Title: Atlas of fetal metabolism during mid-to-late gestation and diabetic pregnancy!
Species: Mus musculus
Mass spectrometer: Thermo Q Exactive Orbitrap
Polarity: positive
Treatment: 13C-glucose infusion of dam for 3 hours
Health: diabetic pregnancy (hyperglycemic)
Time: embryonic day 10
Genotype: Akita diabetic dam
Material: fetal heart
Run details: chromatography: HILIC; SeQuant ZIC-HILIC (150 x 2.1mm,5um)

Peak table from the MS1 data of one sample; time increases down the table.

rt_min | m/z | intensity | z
6.93 | 79.2293 | 4.9e4 | -
6.93 | 360.1408 | 4.8e4 | -
6.93 | 212.1170 | 4.6e4 | -
6.93 | 183.0442 | 4.4e4 | -
6.93 | 187.0606 | 4.3e4 | -
6.93 | 444.0576 | 4.2e4 | -
6.93 | 127.0396 | 4.1e4 | -
6.93 | 342.0451 | 4.1e4 | -
6.93 | 167.1548 | 3.9e4 | -
6.93 | 226.1031 | 3.9e4 | -
6.93 | 79.0074 | 3.6e4 | -
6.93 | 384.1506 | 3.4e4 | -
6.93 | 79.4512 | 3.4e4 | -
6.93 | 873.0757 | 3.4e4 | -
6.93 | 285.0476 | 3.1e4 | -
6.93 | 206.1030 | 3.1e4 | -
6.93 | 501.0546 | 3.0e4 | -
6.93 | 196.0074 | 3.0e4 | -
6.93 | 212.0696 | 2.8e4 | -
6.93 | 596.0773 | 2.6e4 | -
6.93 | 136.0621 | 2.5e4 | -
6.93 | 150.0763 | 2.4e4 | -
6.93 | 188.0922 | 2.4e4 | -
6.93 | 159.0769 | 1.8e4 | -
6.93 | 193.1341 | 1.8e4 | -
6.98 | 164.0298 | 2.7e5 | -
6.98 | 223.0818 | 2.4e5 | -
6.98 | 186.1073 | 2.3e5 | -
6.98 | 254.1151 | 2.0e5 | -
6.98 | 310.1136 | 1.6e5 | -
6.98 | 145.0499 | 1.5e5 | -
6.98 | 302.1451 | 1.5e5 | -
6.98 | 274.0918 | 1.4e5 | -
6.98 | 218.0453 | 1.3e5 | -
6.98 | 669.1814 | 1.3e5 | 1
6.98 | 213.0949 | 1.3e5 | -
6.98 | 179.0555 | 1.2e5 | -
6.98 | 231.0982 | 1.2e5 | -
6.98 | 256.1661 | 1.1e5 | -
6.98 | 240.1187 | 1.0e5 | -
